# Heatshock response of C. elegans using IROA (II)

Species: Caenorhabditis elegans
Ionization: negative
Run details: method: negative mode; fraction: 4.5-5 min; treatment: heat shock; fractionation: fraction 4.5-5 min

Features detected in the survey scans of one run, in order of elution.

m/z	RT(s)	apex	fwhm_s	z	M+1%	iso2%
145.9413	400	3.6e4	117	-	-	-
136.9320	400	2.6e4	27	-	-	-
314.9228	400	2.4e4	59	-	-	-
132.9914	401	1.9e5	27	-	-	-
226.8005	401	8.2e4	158	-	-	-
244.9845	401	6.6e4	18	-	-	-
296.9804	401	5.6e4	27	-	-	-
293.1750	401	2.8e4	33	-	-	-
161.9421	401	2.5e4	58	-	-	-
176.9515	403	1.3e5	221	-	-	-
151.0685	403	7.9e4	7	-	-	-
91.6411	403	2.2e4	25	-	-	-
242.9552	403	2.2e4	7	-	-	-
153.0752	404	6.2e5	6	-	-	-
145.0481	404	3.6e5	5	-	-	-
152.0718	404	3.3e5	6	-	-	-
343.1386	404	2.3e5	5	-	-	-
297.1332	404	9.3e4	5	-	-	-
146.0517	404	8.8e4	5	-	-	-
112.9707	404	8.0e4	8	-	-	-
174.9271	404	5.0e4	11	-	-	-
181.0864	404	3.3e4	14	-	-	-
228.7977	404	2.7e4	17	-	-	-
182.9568	404	2.4e4	17	-	-	-
112.9823	405	1.2e5	14	-	-	-
179.0345	405	4.5e4	7	-	-	-
174.9888	405	3.3e4	7	-	-	-
380.0650	406	2.3e4	8	-	-	-
180.9888	406	2.1e4	18	-	-	-
160.9823	406	2.0e4	17	-	-	-
200.9190	407	6.8e4	221	-	-	-
155.8737	407	6.7e4	211	-	-	-
174.9677	407	4.6e4	34	-	-	-
322.7134	407	2.9e4	39	-	-	-
231.1230	407	2.6e4	22	-	-	-
222.9608	407	2.2e4	12	-	-	-
154.9956	407	2.0e4	37	-	-	-
154.9324	409	1.3e5	235	-	-	-
174.9631	409	1.3e5	272	-	-	-
197.0812	409	1.1e5	5	-	-	-
145.0505	409	8.7e4	15	-	-	-
221.0812	409	6.2e4	7	-	-	-
182.9771	409	4.0e4	75	-	-	-
210.9827	409	3.1e4	25	-	-	-
117.0378	409	2.2e4	52	-	-	-
144.9035	409	2.0e4	7	-	-	-
102.0200	410	4.0e4	19	-	-	-
218.9814	410	2.6e4	15	-	-	-
174.9485	411	1.4e5	40	-	-	-
91.0011	411	7.5e4	17	-	-	-
227.0913	411	6.8e4	6	-	-	-
174.9340	411	5.2e4	14	-	-	-
150.0943	411	3.2e4	17	-	-	-
250.9640	411	2.6e4	11	-	-	-
144.0742	411	2.6e4	17	-	-	-
145.0865	412	4.5e5	5	-	-	-
112.9727	412	9.9e4	8	-	-	-
90.9953	412	4.6e4	11	-	-	-
152.1100	412	3.1e4	6	-	-	-
312.9342	412	2.7e4	62	-	-	-
234.9110	412	2.3e4	11	-	-	-
275.1491	412	2.2e4	18	-	-	-
89.0157	412	2.0e4	10	-	-	-
174.9791	413	6.9e4	10	-	-	-
91.0124	413	5.3e4	8	-	-	-
100.9053	413	3.3e4	21	-	-	-
127.0027	413	3.0e4	19	-	-	-
243.1592	413	2.1e4	33	-	-	-
112.9819	414	1.4e5	26	-	-	-
181.0499	414	5.3e4	6	-	-	-
111.0086	414	3.4e4	6	-	-	-
139.0032	414	2.8e4	10	-	-	-
218.1026	414	2.3e4	60	-	-	-
113.9887	416	5.0e5	62	-	-	-
96.9700	416	3.3e5	20	-	-	-
262.9751	416	8.9e4	7	-	-	-
514.2824	416	8.5e4	4	-	-	-
141.0568	416	4.1e4	20	-	-	-
223.0968	416	3.5e4	20	-	-	-
174.9746	416	2.9e4	10	-	-	-
259.9182	416	2.6e4	11	-	-	-
132.9808	416	2.3e4	32	-	-	-
353.1239	416	2.0e4	13	-	-	-
218.9856	417	7.9e4	6	-	-	-
112.9753	417	7.4e4	5	-	-	-
205.9315	417	4.7e4	206	-	-	-
245.1021	417	3.5e4	6	-	-	-
143.0634	418	4.5e5	6	-	-	-
102.0201	418	4.2e4	26	-	-	-
174.9372	418	3.1e4	20	-	-	-
136.9988	418	2.1e4	17	-	-	-
96.9700	419	3.3e5	33	-	-	-
191.0190	419	2.7e4	31	-	-	-
243.1227	420	5.1e4	5	-	-	-
167.0345	420	2.6e4	14	-	-	-
144.0475	422	2.7e5	6	-	-	-
205.0111	422	1.7e5	5	-	-	-
112.9989	422	1.4e5	14	-	-	-
143.0440	422	1.2e5	6	-	-	-
168.0297	422	4.0e4	5	-	-	-
317.9502	422	2.4e4	87	-	-	-
141.0565	423	3.1e4	18	-	-	-
174.9483	424	1.2e5	29	-	-	-
237.1124	424	3.3e4	7	-	-	-
182.9965	424	2.6e4	14	-	-	-
210.9827	425	2.1e4	11	-	-	-
333.0488	426	7.0e4	6	-	-	-
188.9710	426	5.2e4	250	-	-	-
287.0436	426	4.5e4	5	-	-	-
232.9311	426	2.5e4	76	-	-	-
201.0958	426	2.2e4	102	-	-	-
230.9853	428	4.9e4	6	-	-	-
294.9811	429	5.4e4	5	-	-	-
174.9733	429	2.2e4	13	-	-	-
145.0504	430	1.0e5	17	-	-	-
174.9775	431	6.4e4	13	-	-	-
174.9483	432	1.4e5	36	-	-	-
174.9490	432	1.1e5	11	-	-	-
112.9748	432	8.0e4	6	-	-	-
174.9807	432	6.7e4	7	-	-	-
149.9363	432	2.2e4	29	-	-	-
112.9817	434	1.6e5	26	-	-	-
91.0128	434	5.3e4	19	-	-	-
113.0175	434	2.9e4	61	-	-	-
148.9183	434	2.0e4	36	-	-	-
112.9731	435	9.8e4	17	-	-	-
174.9316	435	6.3e4	17	-	-	-
90.9952	435	5.7e4	15	-	-	-
193.0500	435	2.4e4	23	-	-	-
154.0141	436	2.1e4	11	-	-	-
143.0634	437	3.7e5	5	-	-	-
112.9987	437	1.1e5	11	-	-	-
171.1021	437	8.9e4	38	-	-	-
189.1127	437	3.7e4	38	-	-	-
320.7151	437	2.9e4	131	-	-	-
379.9206	437	2.7e4	44	-	-	-
436.8772	437	2.3e4	38	-	-	-
412.6507	438	5.2e4	167	-	-	-
264.0115	439	5.0e5	5	-	-	-
181.0011	439	2.0e5	5	-	-	-
114.9898	439	1.6e5	60	-	-	-
331.9989	439	1.2e5	5	-	-	-
183.1020	439	5.3e4	6	-	-	-
504.5861	439	4.4e4	106	-	-	-
197.0215	439	4.3e4	5	-	-	-
180.0296	439	3.7e4	11	-	-	-
478.2924	439	2.4e4	8	-	-	-
174.9702	439	2.2e4	21	-	-	-
291.0816	441	2.1e5	5	-	-	-
285.0646	441	1.7e5	5	-	-	-
145.0504	441	8.7e4	25	-	-	-
353.0517	441	8.0e4	5	-	-	-
139.0032	441	2.8e4	29	-	-	-
100.9050	441	2.5e4	19	-	-	-
285.1333	441	2.5e4	13	-	-	-
82.9720	442	2.2e4	44	-	-	-
227.9890	443	3.7e4	5	-	-	-
112.9543	443	3.0e4	32	-	-	-
162.9819	443	2.2e4	42	-	-	-
91.0129	444	4.1e4	17	-	-	-
199.0717	445	4.3e4	5	-	-	-
223.1096	445	4.0e4	6	-	-	-
294.9812	445	2.9e4	9	-	-	-
273.1334	445	2.8e4	51	-	-	-
112.9989	447	1.1e5	12	-	-	-
141.0569	447	2.1e4	10	-	-	-
168.0297	448	4.5e5	6	1	6	-
112.9819	448	1.7e5	24	-	-	-
414.6491	448	5.2e4	92	-	-	-
160.9823	448	2.2e4	42	-	-	-
86.9865	448	2.1e4	41	-	-	-
462.8774	448	2.0e4	16	-	-	-
112.9736	449	7.5e4	14	-	-	-
100.9054	449	3.1e4	9	-	-	-
237.1124	449	2.5e4	18	-	-	-
502.5867	449	2.4e4	16	-	-	-
174.9799	450	5.5e4	20	-	-	-
141.0561	450	2.9e4	29	-	-	-
268.9061	450	2.1e4	23	-	-	-
239.0916	451	4.8e4	19	-	-	-
167.0456	451	3.0e4	13	-	-	-
389.0955	451	2.1e4	32	-	-	-
314.9229	453	2.4e4	20	-	-	-
345.1545	453	2.1e4	7	-	-	-
228.1596	454	1.7e5	5	-	-	-
100.9046	454	3.3e4	30	-	-	-
139.0033	454	2.6e4	11	-	-	-
142.9813	454	2.1e4	80	-	-	-
96.9700	455	2.9e5	50	-	-	-
112.9988	455	1.5e5	8	-	-	-
301.0707	455	1.2e5	5	-	-	-
174.9480	455	1.1e5	22	-	-	-
488.8924	455	4.0e4	272	-	-	-
112.9756	457	6.0e4	7	-	-	-
91.0137	457	4.3e4	7	-	-	-
174.9376	457	3.3e4	16	-	-	-
269.1385	457	3.2e4	8	-	-	-
113.9887	459	4.7e5	20	-	-	-
139.0760	459	3.1e4	20	-	-	-
112.9546	459	2.5e4	20	-	-	-
147.0390	459	2.0e4	17	-	-	-
210.0401	460	3.0e5	5	-	-	-
146.9230	460	3.7e4	123	-	-	-
198.0515	460	2.9e4	5	-	-	-
236.9784	460	2.6e4	18	-	-	-
245.1021	461	2.2e4	18	-	-	-
139.0028	463	2.1e4	12	-	-	-
222.7904	463	2.0e4	47	-	-	-
323.0976	465	4.4e5	5	-	-	-
277.0922	465	1.6e5	5	-	-	-
213.1124	465	6.9e4	18	-	-	-
86.9761	465	2.5e4	79	-	-	-
218.9815	465	2.2e4	42	-	-	-
112.9816	466	1.7e5	25	-	-	-
174.9481	466	1.3e5	35	-	-	-
91.0011	466	7.5e4	14	-	-	-
174.9771	466	4.5e4	10	-	-	-
90.9948	466	4.2e4	10	-	-	-
91.0117	466	3.9e4	19	-	-	-
173.1177	467	2.1e5	49	1	11	-
112.9990	467	1.1e5	13	-	-	-
257.0406	467	9.0e4	4	-	-	-
193.0247	468	5.0e5	5	1	7	-
143.0440	468	2.2e4	57	-	-	-
312.9717	469	1.1e5	5	-	-	-
255.0717	469	7.5e4	6	-	-	-
92.9292	469	2.1e4	36	-	-	-
159.1021	471	1.4e5	6	-	-	-
268.9820	471	1.3e5	5	-	-	-
196.0245	472	4.8e5	5	1	10	-
111.0088	472	3.6e4	48	-	-	-
189.1127	472	2.0e4	8	-	-	-
112.9918	473	7.2e4	7	-	-	-
325.1242	473	3.1e4	10	-	-	-
410.6517	473	2.4e4	70	-	-	-
112.9760	474	7.9e4	7	-	-	-
91.0013	474	7.2e4	26	-	-	-
113.0025	475	4.5e5	76	-	-	-
112.9991	475	1.6e5	7	-	-	-
145.0504	475	8.7e4	20	-	-	-
179.0707	475	8.4e4	6	-	-	-
90.9948	475	4.1e4	6	-	-	-
188.1008	475	4.0e4	8	-	-	-
100.0126	475	2.2e4	16	-	-	-
194.9880	475	2.2e4	15	-	-	-
112.9700	477	6.3e4	5	-	-	-
195.1020	477	2.1e4	44	-	-	-
152.0348	478	5.6e5	5	-	-	-
112.9816	478	1.1e5	12	-	-	-
215.1280	479	2.8e5	6	-	-	-
100.9052	479	2.7e4	31	-	-	-
88.0123	479	2.4e4	32	-	-	-
235.1371	479	2.1e4	13	-	-	-
174.9800	480	5.9e4	14	-	-	-
287.1490	480	5.3e4	5	-	-	-
91.0124	480	5.0e4	6	-	-	-
237.1112	480	3.3e4	11	-	-	-
183.0039	481	9.9e4	6	-	-	-
119.0361	481	5.3e4	94	-	-	-
174.9306	481	4.9e4	14	-	-	-
174.9865	481	3.3e4	21	-	-	-
100.0045	481	2.2e4	90	-	-	-
200.0926	481	2.0e4	44	-	-	-
309.8512	482	3.0e4	5	-	-	-
145.0504	484	9.3e4	17	-	-	-
165.9785	484	3.4e4	11	-	-	-
502.5867	484	2.1e4	19	-	-	-
112.9752	485	5.6e4	9	-	-	-
174.9260	485	4.1e4	22	-	-	-
157.8715	485	4.0e4	123	-	-	-
556.8795	485	3.7e4	62	-	-	-
139.0021	485	3.1e4	26	-	-	-
141.0555	485	2.5e4	27	-	-	-
281.0017	486	4.4e5	5	-	-	-
197.9912	486	3.2e5	5	-	-	-
214.0120	486	2.2e5	5	-	-	-
114.9898	486	1.4e5	18	-	-	-
348.9890	486	1.1e5	5	-	-	-
197.0196	486	1.0e5	5	-	-	-
183.0405	486	8.3e4	6	-	-	-
112.9724	486	7.2e4	14	-	-	-
476.2766	486	2.8e4	60	-	-	-
174.9371	486	2.7e4	26	-	-	-
477.2799	486	2.7e4	56	-	-	-
193.9260	486	2.6e4	12	-	-	-
174.9234	486	2.4e4	11	-	-	-
253.1434	486	2.1e4	9	-	-	-
174.9411	487	2.0e4	23	-	-	-
112.9818	488	1.5e5	20	-	-	-
149.1184	488	5.1e4	5	-	-	-
142.0950	488	3.8e4	7	-	-	-
242.1753	490	6.7e5	5	1	15	-
141.0917	490	1.1e5	6	-	-	-
232.9309	490	2.4e4	103	-	-	-
91.0145	491	4.1e4	18	-	-	-
194.0452	492	6.4e4	5	-	-	-
174.9732	492	2.1e4	22	-	-	-
174.9840	493	4.0e4	27	-	-	-
113.0175	493	2.8e4	46	-	-	-
329.2322	494	1.8e5	6	1	24	-
225.1488	494	5.4e4	5	-	-	-
172.0398	494	2.3e4	18	-	-	-
397.2196	494	2.0e4	4	-	-	-
174.9483	496	9.9e4	58	-	-	-
315.1261	496	8.1e4	5	-	-	-
169.8769	496	4.1e4	88	-	-	-
379.9206	496	2.1e4	23	-	-	-
152.0348	497	4.4e5	5	-	-	-
187.1333	497	1.6e5	60	-	-	-
112.9818	497	1.3e5	29	-	-	-
232.9846	497	2.0e4	6	-	-	-
227.1281	498	6.7e4	14	-	-	-
139.0034	498	2.7e4	25	-	-	-
138.0304	498	2.3e4	18	-	-	-
255.0614	499	2.0e5	5	-	-	-
174.9783	500	5.7e4	12	-	-	-
91.0125	500	5.1e4	12	-	-	-
100.9052	500	2.1e4	18	-	-	-
255.1217	502	2.6e4	77	-	-	-
96.9700	503	3.5e5	58	-	-	-
578.9453	503	2.9e5	6	1	9	-
572.9282	503	2.3e5	6	-	-	-
112.9737	503	1.0e5	12	-	-	-
886.9493	503	8.5e4	5	-	-	-
640.9154	503	6.6e4	5	-	-	-
112.9875	504	3.0e5	6	-	-	-
112.9702	504	8.1e4	26	-	-	-
422.9644	504	3.9e4	5	-	-	-
646.9328	504	3.8e4	6	-	-	-
114.9898	505	1.5e5	17	-	-	-
119.0361	505	6.5e4	116	-	-	-
102.0200	505	5.2e4	20	-	-	-
174.9267	505	4.4e4	44	-	-	-
506.5848	505	3.0e4	106	-	-	-
100.9053	505	2.9e4	19	-	-	-
78.9590	505	2.8e4	13	-	-	-
139.0760	505	2.8e4	35	-	-	-
193.0862	505	2.4e4	26	-	-	-
139.0024	505	2.4e4	12	-	-	-
237.0760	506	4.1e4	7	-	-	-
624.8670	506	2.9e4	107	-	-	-
186.0765	506	2.1e4	73	-	-	-
109.9995	506	2.1e4	42	-	-	-
133.0598	507	2.1e4	21	-	-	-
82.9720	507	2.1e4	11	-	-	-
135.9705	510	3.6e5	32	-	-	-
188.9509	511	3.5e5	6	-	-	-
190.9479	511	2.3e5	6	-	-	-
256.9379	511	8.7e4	6	-	-	-
258.9350	511	4.8e4	6	-	-	-
91.0141	511	3.5e4	20	-	-	-
249.1521	511	2.5e4	20	-	-	-
179.0707	512	6.7e4	7	-	-	-
174.9845	512	3.7e4	19	-	-	-
174.9678	512	2.4e4	36	-	-	-
449.1485	513	2.9e5	5	-	-	-
91.0118	515	4.2e4	10	-	-	-
229.1436	517	2.7e5	5	-	-	-
169.0865	517	2.7e5	5	-	-	-
112.9990	517	1.4e5	30	-	-	-
178.1166	517	9.2e4	5	-	-	-
145.0504	517	8.5e4	25	-	-	-
177.1133	517	7.2e4	5	-	-	-
170.0898	517	6.2e4	5	-	-	-
221.1174	517	3.0e4	8	-	-	-
125.0967	517	2.6e4	5	-	-	-
192.0959	518	2.3e4	25	-	-	-
129.0377	518	2.0e4	7	-	-	-
210.0401	519	1.1e5	5	-	-	-
169.8768	519	4.5e4	7	-	-	-
503.2958	519	2.4e4	26	-	-	-
136.0147	519	2.3e4	18	-	-	-
245.1019	519	2.1e4	21	-	-	-
113.0025	520	5.7e5	48	-	-	-
195.1020	520	3.2e4	20	-	-	-
173.1177	522	1.3e5	5	-	-	-
102.0201	522	3.9e4	59	-	-	-
174.9865	522	2.5e4	6	-	-	-
112.9703	523	7.8e4	23	-	-	-
456.9867	523	2.8e4	5	-	-	-
112.9818	524	1.4e5	29	-	-	-
174.9483	524	8.8e4	42	-	-	-
169.8769	524	4.8e4	18	-	-	-
185.1175	524	4.2e4	19	-	-	-
197.0197	525	1.2e5	5	-	-	-
166.0504	526	6.4e4	7	-	-	-
253.1435	528	3.1e4	7	-	-	-
165.0552	529	2.3e5	5	-	-	-
112.9818	529	1.4e5	20	-	-	-
174.0852	529	1.2e5	5	-	-	-
112.9727	529	9.5e4	32	-	-	-
166.0584	529	9.1e4	5	-	-	-
91.0011	529	5.9e4	13	-	-	-
174.9325	529	4.8e4	29	-	-	-
90.9946	529	4.4e4	11	-	-	-
100.9049	529	2.6e4	10	-	-	-
135.9705	530	3.5e5	14	-	-	-
257.1387	530	3.2e4	13	-	-	-
199.0606	530	2.7e4	139	-	-	-
327.2167	530	2.1e4	12	-	-	-
